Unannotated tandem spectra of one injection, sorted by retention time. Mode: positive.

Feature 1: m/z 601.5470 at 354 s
```
81.071		50
95.083		54
107.085		60
109.103		68
121.102		58
149.133		58
165.141		44
244.092		46
254.113		58
263.234		82
265.254		100
584.457		53
```

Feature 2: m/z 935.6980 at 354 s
```
155.083		43
212.146		24
275.172		35
277.151		28
280.266		19
320.161		58
390.239		100
408.325		25
423.265		17
503.320		19
505.377		44
585.175		19
618.471		17
713.266		26
805.498		22
905.591		18
919.540		24
933.567		24
```

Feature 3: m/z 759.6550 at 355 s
```
86.096		7
125.000		5
184.074		100
185.076		6
498.378		6
```

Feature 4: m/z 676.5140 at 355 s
```
67.059		38
96.043		47
170.069		59
263.208		36
281.150		43
282.155		58
289.151		34
331.153		46
339.287		47
437.312		34
513.260		36
541.214		42
617.371		34
618.526		37
659.274		41
659.329		35
660.400		100
661.490		39
```

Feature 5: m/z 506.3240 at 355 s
```
276.270		4
425.192		2
428.127		3
437.249		2
445.251		4
462.295		4
467.294		5
467.324		3
467.359		5
477.358		14
478.282		3
478.364		6
487.381		3
490.193		4
506.320		100
```

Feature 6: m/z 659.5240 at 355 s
```
223.150		10
227.170		14
229.137		23
249.194		11
305.189		18
331.255		13
360.664		9
364.167		12
386.155		11
458.241		10
516.276		11
579.210		14
580.261		9
628.350		10
641.222		11
641.463		100
642.467		63
644.521		10
```

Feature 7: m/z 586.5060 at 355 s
```
242.071		88
245.121		80
302.216		100
303.109		91
304.099		94
332.135		72
389.161		88
465.258		79
524.190		83
570.370		69
572.279		81
```

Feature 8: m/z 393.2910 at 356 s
```
173.096		100
210.097		21
213.129		13
221.134		14
267.173		34
291.199		15
305.226		17
355.187		22
355.232		25
365.142		14
375.135		13
375.301		87
376.296		15
```

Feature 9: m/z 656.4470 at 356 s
```
320.164		22
375.119		14
377.235		17
457.239		20
457.305		21
459.241		14
482.241		13
543.313		15
571.355		13
589.307		18
614.177		15
638.474		42
639.368		25
640.244		16
641.374		14
641.475		76
642.273		30
656.456		100
```

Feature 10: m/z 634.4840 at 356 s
```
107.088		35
216.054		56
253.157		39
258.115		39
269.191		32
307.132		47
339.135		69
423.184		52
493.337		38
507.323		35
512.198		43
539.230		33
555.170		41
604.215		37
615.366		100
618.266		44
618.409		42
619.447		62
```

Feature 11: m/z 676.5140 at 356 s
```
253.157		25
269.073		19
378.243		20
448.319		31
456.005		19
475.121		19
482.354		20
507.337		37
554.239		24
565.330		34
613.273		34
619.256		20
634.349		26
659.412		26
660.304		47
660.416		100
661.404		23
```

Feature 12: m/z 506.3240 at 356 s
```
203.144		5
230.118		5
276.265		6
324.191		5
462.301		4
466.349		5
467.352		17
468.365		5
475.244		5
476.340		9
476.359		5
477.357		29
478.264		9
478.365		5
491.295		6
506.319		100
```

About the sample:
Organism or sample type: Lecanicillium psalliotae
Instrument: Xevo TQ MS
Study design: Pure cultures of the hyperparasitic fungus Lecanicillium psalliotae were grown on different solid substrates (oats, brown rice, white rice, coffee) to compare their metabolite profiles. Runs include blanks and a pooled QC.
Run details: medium: coffee; strain: H35
Title: L psaliote H35 pure compared on three substrates
